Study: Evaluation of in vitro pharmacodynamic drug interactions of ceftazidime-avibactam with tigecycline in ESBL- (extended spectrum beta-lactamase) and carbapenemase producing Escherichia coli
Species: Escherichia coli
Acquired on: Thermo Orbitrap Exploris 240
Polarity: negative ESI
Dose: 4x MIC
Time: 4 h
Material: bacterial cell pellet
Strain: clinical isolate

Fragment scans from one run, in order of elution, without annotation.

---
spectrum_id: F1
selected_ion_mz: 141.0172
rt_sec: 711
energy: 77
mass: [59.014]
relInt: [100]

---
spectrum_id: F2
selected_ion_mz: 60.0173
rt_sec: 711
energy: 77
mass: [60.017, 59.014]
relInt: [100, 1]

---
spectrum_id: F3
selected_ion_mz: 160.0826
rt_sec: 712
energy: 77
mass: [160.083, 98.063, 143.057, 117.930, 70.041]
relInt: [100, 71, 42, 22, 21]

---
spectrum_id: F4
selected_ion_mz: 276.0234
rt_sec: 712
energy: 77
mass: [171.010, 168.994, 229.014, 168.346]
relInt: [100, 76, 44, 31]

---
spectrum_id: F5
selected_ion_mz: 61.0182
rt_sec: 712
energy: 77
mass: [61.018]
relInt: [100]

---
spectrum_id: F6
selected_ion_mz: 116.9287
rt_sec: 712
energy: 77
mass: [73.030, 116.929, 99.009, 99.926]
relInt: [100, 19, 10, 7]

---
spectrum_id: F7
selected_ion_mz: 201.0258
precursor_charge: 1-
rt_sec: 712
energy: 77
mass: [59.014, 201.026, 157.036, 67.922]
relInt: [100, 8, 7, 4]

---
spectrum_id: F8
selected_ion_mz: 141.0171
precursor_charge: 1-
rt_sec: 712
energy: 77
mass: [59.014, 60.017, 80.943, 85.485, 41.486, 40.375, 41.364]
relInt: [100, 98, 17, 16, 15, 14, 14]

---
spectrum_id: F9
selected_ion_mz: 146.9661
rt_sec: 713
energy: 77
mass: [61.988, 45.994]
relInt: [100, 4]

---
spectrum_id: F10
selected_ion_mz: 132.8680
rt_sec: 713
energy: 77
mass: [132.868, 115.004, 86.953]
relInt: [100, 13, 7]

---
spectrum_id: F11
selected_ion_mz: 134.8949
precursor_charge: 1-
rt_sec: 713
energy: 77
mass: [134.895, 99.926, 56.023]
relInt: [100, 13, 1]

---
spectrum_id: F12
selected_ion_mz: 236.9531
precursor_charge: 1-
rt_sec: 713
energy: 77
mass: [116.929, 99.926, 139.002, 131.100, 58.939]
relInt: [100, 41, 11, 5, 5]

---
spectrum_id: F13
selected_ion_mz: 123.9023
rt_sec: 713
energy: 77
mass: [123.902, 95.233, 75.546, 95.263, 59.989, 87.854]
relInt: [100, 8, 8, 8, 7, 7]

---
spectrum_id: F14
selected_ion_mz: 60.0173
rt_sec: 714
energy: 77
mass: [60.017]
relInt: [100]

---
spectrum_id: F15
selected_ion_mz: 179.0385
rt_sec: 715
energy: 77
mass: [141.058, 134.885, 77.982]
relInt: [100, 95, 93]

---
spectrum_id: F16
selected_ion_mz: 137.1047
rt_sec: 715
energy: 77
mass: [137.105, 99.926, 94.981]
relInt: [100, 42, 21]

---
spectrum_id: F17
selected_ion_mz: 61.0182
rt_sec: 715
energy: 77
mass: [61.018]
relInt: [100]

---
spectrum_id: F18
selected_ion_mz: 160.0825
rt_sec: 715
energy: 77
mass: [160.083, 98.063, 143.056, 48.933, 80.948]
relInt: [100, 73, 32, 31, 28]

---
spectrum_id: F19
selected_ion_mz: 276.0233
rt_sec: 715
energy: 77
mass: [168.993, 171.010, 197.000, 213.864]
relInt: [100, 89, 46, 38]

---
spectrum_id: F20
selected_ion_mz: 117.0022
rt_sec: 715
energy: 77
mass: [73.030, 99.009]
relInt: [100, 11]

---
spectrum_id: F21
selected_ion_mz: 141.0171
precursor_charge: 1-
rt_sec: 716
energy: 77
mass: [59.014]
relInt: [100]

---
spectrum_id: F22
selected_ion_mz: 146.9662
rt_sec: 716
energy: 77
mass: [61.988, 45.994]
relInt: [100, 4]

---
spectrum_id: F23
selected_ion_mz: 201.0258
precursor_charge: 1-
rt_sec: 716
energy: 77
mass: [59.014, 157.036, 201.027, 60.941, 167.913]
relInt: [100, 7, 4, 4, 4]

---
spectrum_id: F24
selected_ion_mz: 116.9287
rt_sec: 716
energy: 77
mass: [73.030, 99.009, 116.929]
relInt: [100, 10, 2]

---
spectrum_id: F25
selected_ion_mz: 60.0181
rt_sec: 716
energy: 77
mass: [60.017, 59.014]
relInt: [100, 1]

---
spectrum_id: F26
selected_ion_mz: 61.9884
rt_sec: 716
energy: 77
mass: [61.988, 45.994]
relInt: [100, 7]

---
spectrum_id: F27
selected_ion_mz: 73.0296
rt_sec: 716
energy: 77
mass: [73.030]
relInt: [100]

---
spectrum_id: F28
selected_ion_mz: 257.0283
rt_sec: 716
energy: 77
mass: [117.020, 73.029, 65.896, 243.539, 176.496, 108.671]
relInt: [100, 31, 8, 7, 7, 7]

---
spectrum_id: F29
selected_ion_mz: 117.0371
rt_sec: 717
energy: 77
mass: [73.030, 99.009]
relInt: [100, 10]

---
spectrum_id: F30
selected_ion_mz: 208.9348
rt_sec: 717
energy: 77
mass: [185.048, 153.336, 101.978]
relInt: [100, 95, 84]

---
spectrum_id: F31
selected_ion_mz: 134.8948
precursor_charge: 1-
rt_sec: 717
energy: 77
mass: [134.895, 99.926, 42.714, 47.890]
relInt: [100, 14, 1, 1]

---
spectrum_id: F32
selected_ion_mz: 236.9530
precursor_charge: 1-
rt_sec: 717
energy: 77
mass: [116.929, 99.926, 139.002, 100.934, 53.966]
relInt: [100, 29, 20, 9, 6]

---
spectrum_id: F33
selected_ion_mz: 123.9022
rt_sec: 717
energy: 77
mass: [123.902, 65.028, 106.901, 76.009, 78.074]
relInt: [100, 10, 9, 9, 9]

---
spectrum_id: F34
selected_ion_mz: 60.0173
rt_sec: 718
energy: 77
mass: [60.017, 59.014]
relInt: [100, 1]

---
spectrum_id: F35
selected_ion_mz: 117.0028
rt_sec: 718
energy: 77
mass: [73.030, 99.009]
relInt: [100, 10]

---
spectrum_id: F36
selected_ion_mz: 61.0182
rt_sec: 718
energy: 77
mass: [61.018]
relInt: [100]

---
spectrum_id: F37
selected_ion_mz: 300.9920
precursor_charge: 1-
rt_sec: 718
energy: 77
mass: [139.002, 300.991, 233.003, 243.730]
relInt: [100, 71, 19, 12]

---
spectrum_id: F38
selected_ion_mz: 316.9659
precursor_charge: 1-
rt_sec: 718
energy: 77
mass: [139.001, 316.966, 51.322, 107.373, 62.159, 155.150]
relInt: [100, 42, 11, 11, 11, 10]

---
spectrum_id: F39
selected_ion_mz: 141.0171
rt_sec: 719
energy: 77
mass: [59.014]
relInt: [100]

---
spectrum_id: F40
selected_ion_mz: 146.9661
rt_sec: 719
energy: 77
mass: [61.988, 45.994]
relInt: [100, 4]

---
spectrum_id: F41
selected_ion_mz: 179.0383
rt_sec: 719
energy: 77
mass: [63.632, 173.772, 61.306, 65.788, 82.196, 50.886, 126.171, 144.407]
relInt: [100, 87, 82, 81, 79, 77, 75, 70]

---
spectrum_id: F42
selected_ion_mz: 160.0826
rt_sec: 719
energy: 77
mass: [160.083, 98.063, 103.257, 40.763, 99.496, 133.858, 50.612]
relInt: [100, 44, 40, 37, 36, 34, 33]

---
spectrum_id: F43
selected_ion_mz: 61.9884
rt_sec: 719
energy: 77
mass: [61.989, 45.994]
relInt: [100, 7]

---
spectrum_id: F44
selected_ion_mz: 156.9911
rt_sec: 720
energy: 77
mass: [59.014, 49.013, 153.871]
relInt: [100, 8, 7]

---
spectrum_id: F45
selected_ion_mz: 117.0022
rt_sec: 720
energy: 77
mass: [73.030, 99.009]
relInt: [100, 10]

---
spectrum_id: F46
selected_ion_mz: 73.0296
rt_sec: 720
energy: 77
mass: [73.030]
relInt: [100]

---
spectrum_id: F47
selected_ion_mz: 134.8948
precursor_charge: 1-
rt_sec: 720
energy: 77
mass: [134.895, 99.926, 58.731, 89.500, 105.499, 114.193, 59.326, 40.762, 41.107]
relInt: [100, 14, 1, 1, 1, 1, 1, 1, 1]

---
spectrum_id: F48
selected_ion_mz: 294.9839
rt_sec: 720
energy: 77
mass: [117.019, 73.030, 277.141, 151.022]
relInt: [100, 41, 19, 19]

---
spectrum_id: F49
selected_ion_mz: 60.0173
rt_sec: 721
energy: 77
mass: [60.017]
relInt: [100]

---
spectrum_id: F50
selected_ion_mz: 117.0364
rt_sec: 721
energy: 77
mass: [73.030, 99.009]
relInt: [100, 10]

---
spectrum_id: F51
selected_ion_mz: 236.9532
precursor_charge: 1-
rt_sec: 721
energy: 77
mass: [116.929, 99.926, 139.002, 100.934, 78.968, 133.878]
relInt: [100, 29, 14, 8, 5, 5]

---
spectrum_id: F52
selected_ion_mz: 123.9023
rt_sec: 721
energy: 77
mass: [123.902, 94.030, 45.848, 58.451, 115.352, 106.874, 50.810, 41.766, 44.533, 45.448]
relInt: [100, 13, 9, 9, 8, 8, 8, 8, 7, 7]

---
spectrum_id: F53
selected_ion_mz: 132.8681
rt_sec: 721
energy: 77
mass: [132.868, 43.578, 95.214, 45.817]
relInt: [100, 9, 9, 8]

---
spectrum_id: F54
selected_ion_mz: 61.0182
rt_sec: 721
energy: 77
mass: [61.018]
relInt: [100]

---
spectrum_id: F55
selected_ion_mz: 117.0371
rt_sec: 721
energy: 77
mass: [73.030, 99.009]
relInt: [100, 10]

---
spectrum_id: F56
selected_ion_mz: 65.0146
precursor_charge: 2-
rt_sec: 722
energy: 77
mass: [65.015, 118.952, 85.096, 94.122, 114.819, 58.146, 100.582]
relInt: [100, 5, 5, 5, 4, 4, 4]

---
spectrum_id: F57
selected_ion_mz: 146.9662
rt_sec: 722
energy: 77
mass: [61.988, 45.993]
relInt: [100, 4]

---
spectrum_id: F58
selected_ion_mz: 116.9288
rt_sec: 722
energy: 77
mass: [73.030, 99.009]
relInt: [100, 10]

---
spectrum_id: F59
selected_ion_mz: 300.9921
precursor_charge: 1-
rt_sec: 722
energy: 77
mass: [139.001, 300.992, 278.826, 127.920]
relInt: [100, 83, 17, 17]

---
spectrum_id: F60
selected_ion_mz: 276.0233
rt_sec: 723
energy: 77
mass: [171.009, 168.993, 172.860, 132.661, 70.785, 77.408]
relInt: [100, 95, 63, 58, 56, 56]
